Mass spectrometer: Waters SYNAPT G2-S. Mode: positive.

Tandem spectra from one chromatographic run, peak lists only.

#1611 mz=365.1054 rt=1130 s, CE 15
300.3230	100
165.0244	98
289.8477	76
300.8484	71
307.7987	71
138.9716	64
177.0228	64
231.7847	62
301.8463	62
327.8543	60
295.8441	55
267.8041	52
320.2339	52
223.8186	50
246.8679	50
262.1500	50
262.8421	50
147.0914	48

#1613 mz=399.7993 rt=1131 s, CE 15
309.8525	100
176.9947	61
137.0686	58
242.1360	52
233.8289	48
245.8094	45
264.7993	45
249.7965	44
260.8206	43
222.8992	42
206.8784	36
318.7613	35
327.7870	35
333.8928	35
175.9149	32
318.7963	32
343.8143	32
354.8710	32

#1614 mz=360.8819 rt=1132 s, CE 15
224.9091	100
322.1140	62
327.8044	43
281.3126	38
208.8349	37
149.9092	37
206.9065	35
220.8869	35
274.8907	33
279.8111	32
345.8305	32
206.8962	29
212.8495	29
243.8772	29
290.9572	27
321.2080	27
235.8383	26
238.1059	26

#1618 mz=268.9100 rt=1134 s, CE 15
254.8476	100
184.1127	90
198.9427	83
206.9190	65
207.8472	58
118.9204	52
226.9094	52
195.9862	48
212.8670	45
224.8432	45
181.9193	45
200.9527	40
209.8724	40
189.8931	38
208.8398	35
210.8788	35

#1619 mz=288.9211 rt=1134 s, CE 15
211.8717	100
159.8937	89
229.9009	80
186.8963	61
132.9018	57
238.8822	57
219.1133	50
127.8664	43
251.8904	43
232.8540	41
152.9059	34
167.9090	34
229.8721	32

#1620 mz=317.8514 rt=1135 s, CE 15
292.9059	100
258.8476	54
161.2115	45
273.8459	44
171.8594	42
257.7377	42
195.8174	42
128.8698	40
132.9046	40
172.8592	39
112.9028	39
145.8989	37
216.8287	37
174.9004	32
212.8303	30
175.8294	28
200.8392	26
228.9386	26

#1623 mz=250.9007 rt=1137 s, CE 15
142.5024	100
213.3313	59
113.9636	54
169.4987	37

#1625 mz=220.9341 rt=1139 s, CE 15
193.1080	100
209.6697	61

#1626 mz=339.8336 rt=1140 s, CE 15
307.8333	100
188.0753	80
314.7607	80
284.8171	70
222.8520	70
207.8792	68
286.8627	68
273.0337	64
282.7954	64
282.8169	61
264.8028	59
208.9003	55
162.9142	45
205.8429	43
206.8369	43
216.8538	43
233.8422	43
228.8577	41

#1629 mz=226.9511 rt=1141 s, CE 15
192.9813	100
150.9183	57
132.9043	50

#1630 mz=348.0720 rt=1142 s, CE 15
136.0620	100
204.8367	72
266.8355	35
267.8340	31
222.8458	30
220.8273	26
329.8444	24
293.8259	23
204.8309	23
149.0184	23
346.3167	23
288.8550	21
330.0622	21
146.0753	21
286.1459	19
266.8447	19
136.0671	19
267.8460	19

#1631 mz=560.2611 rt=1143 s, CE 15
560.2637	100
119.0380	8
290.1196	8
436.6912	8
335.8164	8
523.7034	7
336.8186	6
380.9668	6
435.9634	6
379.7266	6
445.8252	6
484.6883	6
172.1266	6
285.7950	6
412.7408	6
473.7460	6
392.7838	5
168.8731	5

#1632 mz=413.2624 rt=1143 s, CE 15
329.8110	100
175.9786	88
355.8057	81
396.7667	76
137.0277	71
240.9573	71
260.7734	71
317.0357	71
306.7681	67
367.7885	67
338.8191	64
246.8759	62
345.9768	62
155.0828	60
204.8370	55
283.8235	55
306.1443	55
145.0732	52

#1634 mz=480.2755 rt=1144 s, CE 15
249.1114	100
148.8754	97
170.1053	91
126.0229	81
462.2656	74
416.7430	68
337.2502	67
204.2542	59
374.7829	58
465.0499	56
402.7522	53
279.8737	52
240.1200	50
392.7924	50
287.7672	48
351.0943	48
395.7928	48
323.8312	45

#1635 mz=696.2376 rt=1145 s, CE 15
560.2593	100
561.2626	32
445.7402	14
562.3975	13
519.6701	11
350.8297	10
562.2346	9
481.9570	9
169.9873	8
488.0534	8
441.8453	8
634.6170	7
562.2711	7
607.6904	7
561.2814	7
182.1315	7
577.7081	6
522.7081	6

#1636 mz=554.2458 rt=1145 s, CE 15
554.2513	100
536.2250	66
519.2159	59
437.2125	47
467.7244	44
191.1682	42
150.0098	40
198.0379	39
185.9444	38
250.9240	35
306.8504	34
382.8506	34
537.2436	34
492.6842	32
184.9734	31
518.2142	31
260.8628	30
307.8618	30

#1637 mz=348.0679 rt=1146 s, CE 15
204.8358	100
136.0641	97
249.8365	77
266.8333	65
137.0664	41
159.9000	40
204.8285	39
249.8319	34
120.0371	33
213.8391	33
331.8402	31
144.8680	30
116.9300	30
284.7955	29
289.8364	28
186.9048	25
248.8262	24
178.8313	23

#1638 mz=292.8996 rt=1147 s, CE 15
171.8788	100
227.8881	42
134.8997	31
196.1090	31
253.8847	25
255.8745	22
189.0742	21
209.8717	21
276.1054	21
218.8828	20
219.8312	20
169.8620	19
236.8244	18
206.9006	18
129.1319	17
167.0149	17
225.0839	17
134.8933	16

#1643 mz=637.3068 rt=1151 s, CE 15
581.7643	100
560.7014	65
408.7831	61
422.7276	61
464.7571	59
573.1776	59
506.7175	57
521.7639	57
603.0558	57
390.8194	50
467.7721	50
476.8649	48
578.1630	48
592.0615	48
238.8709	46
394.7801	46
369.7633	43
136.0593	41

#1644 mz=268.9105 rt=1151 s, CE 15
232.7372	100
232.9004	88
178.9242	72
189.8674	72
137.0564	69
233.8649	62
190.8701	53
192.8726	50
209.8724	50
127.8886	47
210.8784	47
260.8115	44

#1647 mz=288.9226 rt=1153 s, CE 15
172.8633	100
232.9014	87
228.8823	77
211.8653	74
149.9064	72
189.8689	67
232.8272	67
215.8257	64
190.8761	62
136.9515	56
253.1367	54
128.8754	51
132.9039	49
160.8759	46
214.8646	46
268.8530	46
156.8719	41
200.9503	36

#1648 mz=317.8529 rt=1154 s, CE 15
273.1830	100
137.0508	54
215.8254	45
139.8898	35
149.9039	34
232.8282	34
233.8429	31
104.9099	30
127.8659	28
248.8285	28
191.8314	28
130.0774	28
214.8246	25
222.2048	25
254.8409	25
142.9524	23
216.8221	23
232.8752	23

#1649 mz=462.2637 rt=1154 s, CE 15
337.2465	100
173.1358	53
448.7881	51
357.7564	47
161.2045	46
445.1376	45
105.0719	44
340.7662	44
338.2519	40
287.8121	39
427.3911	38
224.9115	37
162.0788	36
212.1549	35
225.1672	35
400.8535	35
162.0840	35
186.1411	34

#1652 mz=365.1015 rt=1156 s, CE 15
209.8761	100
213.7962	74
162.9418	66
243.8103	56
132.9039	53
180.8595	53
289.1665	52
204.8364	47
221.8319	47
252.8455	45
133.9794	44
233.8423	44
289.8319	44
215.8701	40
283.7959	40
171.8654	39
275.1263	37
303.1197	35

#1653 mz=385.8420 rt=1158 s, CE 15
105.0693	100
184.8906	99
212.8638	70
175.0079	62
136.9329	53
331.1285	51
249.8326	46
278.0121	43
188.8625	42
369.8362	36
135.0835	34
284.8020	33
175.0167	32
304.7620	32
293.8330	30
218.8244	29
140.0684	28
106.9795	28

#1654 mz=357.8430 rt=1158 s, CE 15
206.9031	100
138.9133	89
215.8675	78
313.8444	60
279.8042	46
295.8241	45
136.0597	44
254.8388	44
323.8282	44
224.9121	43
119.0380	42
242.8651	42
268.1600	41
255.8534	40
269.0626	40
139.0304	38
223.8644	38
250.8467	38

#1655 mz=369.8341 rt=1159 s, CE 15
247.8817	100
296.2281	54
286.8490	50
236.8407	49
136.0637	47
284.8092	40
309.8703	40
210.1414	38
342.3922	34
353.7810	31
209.8722	29
224.8268	28
289.0967	28
262.8667	25
174.8966	24
227.9763	24
245.8250	22
247.8362	22

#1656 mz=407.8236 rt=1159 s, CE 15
315.7607	100
282.8126	92
317.8411	92
344.8152	84
118.9513	82
326.8026	82
295.9064	78
325.8090	73
285.7839	67
271.7940	65
269.8016	63
276.8291	63
285.8006	63
272.7860	59
189.8734	57
106.0519	53
185.0365	53
244.7984	51

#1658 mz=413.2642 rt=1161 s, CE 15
133.8666	100
350.8434	69
262.7663	65
162.9431	63
264.8068	61
190.9040	58
314.8321	58
109.1201	53
200.9736	53
204.8357	53
187.1305	52
230.9120	52
241.7960	52
370.8692	50
219.8736	47
268.9374	47
286.7860	47
267.8094	45

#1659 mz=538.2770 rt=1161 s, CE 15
148.0042	100
445.6947	49
502.2444	46
295.8032	45
484.2617	42
503.2567	41
456.1812	36
484.2471	36
198.8782	35
380.7621	35
446.7708	34
407.8091	31
425.3680	31
402.8050	29
410.8009	29
455.7548	29
405.7677	27
476.8343	27

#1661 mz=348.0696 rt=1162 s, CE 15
204.8330	100
248.8276	34
156.8874	30
174.8998	26
249.8366	26
136.0596	24
223.8404	21
266.8348	21
265.8247	20
137.0605	19
247.8246	19
222.8464	18
265.8340	16
309.8015	15
209.8714	15
293.8334	15
160.1865	14
292.7871	14

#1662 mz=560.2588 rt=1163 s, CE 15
560.2540	100
424.2610	18
329.8186	17
256.8494	13
159.0166	9
211.0866	9
372.7740	8
456.7173	8
321.7430	8
375.8362	8
468.7940	8
294.8699	7
447.7096	7
417.4857	7
445.6911	7
376.8657	7
474.7281	7
377.2734	7

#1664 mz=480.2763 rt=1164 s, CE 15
222.9042	100
403.7819	100
261.9902	93
348.8081	93
368.8434	90
276.8497	86
297.2512	86
144.9311	81
118.9232	74
169.1034	74
254.2822	74
199.1385	71
366.7997	71
415.9911	69
305.8105	67
154.0583	64
316.7670	64
203.1398	62

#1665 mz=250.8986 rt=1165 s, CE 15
150.9171	100
151.9207	82
151.8622	69
133.9139	41
100.9574	38
120.9590	38
135.0542	38
200.9316	36

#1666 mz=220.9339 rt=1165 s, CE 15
178.0792	100
118.9212	75
132.9068	75
111.8925	58
191.8254	58

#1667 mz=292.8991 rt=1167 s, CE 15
182.9317	100
170.8701	74
222.8412	69
218.8806	48
140.9828	48
204.8921	45
224.9923	45
158.8697	45
186.8951	43
146.0967	40
174.8671	38
206.8248	38
254.7500	38
265.1196	38
169.1053	36
184.8878	31
203.0984	31
207.8729	29

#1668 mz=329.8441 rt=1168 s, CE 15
249.8310	100
269.8380	81
171.8598	79
287.8524	76
261.0605	65
307.8486	59
186.9202	56
134.9211	53
250.8438	50
250.8377	49
266.8067	49
232.8304	47
270.8401	46
209.8691	38
140.9145	36
250.9861	36
196.8831	35
168.8674	32

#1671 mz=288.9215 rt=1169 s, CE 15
160.0759	100
226.2214	92
251.8906	90
118.9427	67
211.8729	64
248.9099	59
270.9372	59
132.9037	56
133.9091	56
228.8824	54
285.8321	54
166.9584	49
250.0902	49
144.8680	38
145.1006	38
145.8288	38
184.8656	36

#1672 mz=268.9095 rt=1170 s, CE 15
178.9051	100
165.9697	90
141.0736	80
160.9147	77
171.8575	77
209.8781	63
151.1577	57
190.8761	53
132.9034	50
111.8924	49

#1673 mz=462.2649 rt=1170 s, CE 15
252.0791	100
285.1248	79
133.1019	74
214.1647	71
312.8382	71
322.7221	66
185.1436	64
251.1769	60
224.9121	59
358.8015	59
357.8002	57
160.9508	55
108.0151	55
180.9077	54
185.0919	52
285.0111	52
310.8160	50
308.2527	48

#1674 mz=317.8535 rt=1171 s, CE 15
204.8793	100
173.0820	91
302.0862	81
218.8958	65
192.1010	65
211.8519	58
120.9844	56
272.8842	51
145.0802	47
238.8661	47
168.0931	44
169.8396	44
233.8389	44
254.8716	44
263.8577	42
273.8554	42
194.8227	40
214.8470	40

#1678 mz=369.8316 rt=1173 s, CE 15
214.8438	100
248.8288	90
270.8360	90
361.8927	88
331.8412	80
280.8435	73
276.8471	67
204.8995	67
185.1297	65
258.8136	65
227.7892	60
289.8513	58
191.0786	55
224.9065	55
256.8516	55
286.8527	55
318.7425	55
197.8922	52

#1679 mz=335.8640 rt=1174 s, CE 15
224.9100	100
255.8481	83
204.8347	70
172.9908	56
204.8922	56
206.8940	55
188.8404	54
197.9147	54
183.8403	54
271.8734	50
260.8419	48
302.7904	48
190.0693	45
298.8466	45
172.8604	43
175.8861	43
193.0640	43
232.8540	43

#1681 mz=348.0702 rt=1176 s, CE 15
204.8304	100
136.0634	89
145.0522	86
247.8246	59
144.8616	52
293.1036	49
222.1288	39
249.8335	35
123.0656	32
139.0072	32
156.8897	32
225.0431	32
116.0878	31
189.8304	28
305.0050	28
205.8301	27
268.2281	27
212.8590	26

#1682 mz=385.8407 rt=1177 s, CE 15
144.9322	100
326.8459	78
335.2838	76
340.8431	69
296.8323	61
267.8386	57
279.2818	57
212.8558	54
295.8554	54
359.2422	54
359.0296	52
323.8538	51
308.7970	49
144.9357	47
265.8077	47
236.8450	46
296.8173	46
326.8044	46

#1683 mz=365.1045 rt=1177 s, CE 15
214.8796	100
289.8355	91
299.8182	87
365.1013	84
144.9328	84
209.8691	80
268.8209	71
336.0433	71
204.8288	67
281.8589	67
293.8051	67
212.0466	60
212.8454	58
299.7893	58
305.0746	58
208.8622	56
194.0202	53
232.8073	51

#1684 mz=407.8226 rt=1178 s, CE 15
331.1549	100
294.8333	62
324.8141	42
264.7994	39
326.7998	34
344.8086	27
193.9611	26
257.7658	26
300.8260	26
244.8130	25
244.8215	24
119.0332	20
287.8121	20
291.7928	20
319.7650	20
136.0644	19
142.9479	19
222.0791	19

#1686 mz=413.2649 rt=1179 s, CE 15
293.8276	100
102.0249	91
262.7667	76
189.0207	73
294.8699	73
265.8094	67
358.8013	67
132.9406	65
265.8040	64
127.1405	53
329.8417	53
260.7534	51
326.1430	51
355.8040	51
355.8150	48
299.8135	47
140.0191	47
247.8057	44

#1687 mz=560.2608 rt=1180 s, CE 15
560.2635	100
543.6384	21
455.7286	20
136.0588	13
220.9734	11
136.9335	10
224.0215	9
519.8120	9
426.7627	8
557.3340	8
157.0652	8
295.8015	8
498.6863	8
414.7439	8
420.7384	8
451.9698	8
392.8445	7
282.0017	7

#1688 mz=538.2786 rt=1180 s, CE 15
528.7022	100
413.2565	80
454.8018	77
368.7679	72
502.2651	66
503.2484	64
283.2043	62
484.2433	62
384.8524	54
170.0255	52
282.0566	52
435.7462	52
431.7798	51
370.7725	48
435.7672	48
400.8854	46
426.7851	46
416.7537	44

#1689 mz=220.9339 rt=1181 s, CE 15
190.3692	100
150.8628	82
201.8888	68
103.0646	54

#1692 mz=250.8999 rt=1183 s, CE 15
216.9534	100
151.9251	95
192.8546	92
192.9290	61
217.7460	55
203.1960	47
110.1475	45

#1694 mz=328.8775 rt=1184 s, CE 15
270.8487	100
287.8492	92
243.9127	58
225.0728	48
270.8293	46
269.8409	45
305.8615	45
287.8562	42
210.8742	41
211.8682	39
287.8424	39
211.0147	37
172.1226	35
284.8904	35
248.8270	33
253.0905	31
311.1829	30
124.9401	28

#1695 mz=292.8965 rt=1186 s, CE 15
138.9763	100
201.8805	85
181.0144	62
229.1569	62
257.9669	62
234.8996	60
120.1058	58
112.9887	56
165.1257	53
180.8919	49
202.8900	49
250.8422	49
169.8637	45
209.8768	44
192.1052	42
232.8338	42
187.8446	38
202.9194	36

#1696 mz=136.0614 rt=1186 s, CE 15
125.7470	100

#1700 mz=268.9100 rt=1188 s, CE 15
210.8867	100
171.8624	71
187.8853	70
104.0811	48
206.7543	45
145.8905	40
198.9554	39
100.9303	27
194.9311	25
127.8859	21
138.0736	21
224.9101	19
244.9339	19
210.8803	19

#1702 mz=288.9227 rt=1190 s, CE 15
144.8676	100
134.0507	80
147.1143	76
229.8688	74
213.8662	70
218.1557	61
245.0935	57
141.8779	50
193.8924	50
172.8635	48
170.8642	46
128.8776	43
162.8830	43
204.8503	41
211.8737	41
230.8402	41
134.9398	37
252.8977	37

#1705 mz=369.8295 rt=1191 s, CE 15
266.8385	100
294.7971	80
250.8416	77
277.7765	59
301.8007	57
208.9330	54
250.8927	49
320.3746	49
131.8784	43
213.0281	43
271.7763	43
212.9802	41
285.8099	41
197.8619	39
299.1828	39
329.8001	39
332.3134	39
206.8312	38

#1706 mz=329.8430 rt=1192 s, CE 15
249.8309	100
270.8422	61
150.9138	53
132.9070	47
315.1093	47
251.8393	39
217.8410	38
268.8686	31
218.2501	30
250.8409	29
267.8452	29
163.8299	26
227.8842	26
232.8157	25
305.1386	24
270.8545	23
116.0036	22
231.8446	22

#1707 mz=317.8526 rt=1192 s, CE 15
167.0719	100
132.9552	92
184.8909	90
148.0637	76
254.8547	74
254.9000	74
180.9008	60
234.8397	54
258.0817	52
300.7727	50
207.8602	48
243.7883	44
264.8349	44
152.8832	42
176.8873	40
252.8559	40
260.7860	40
172.8694	38
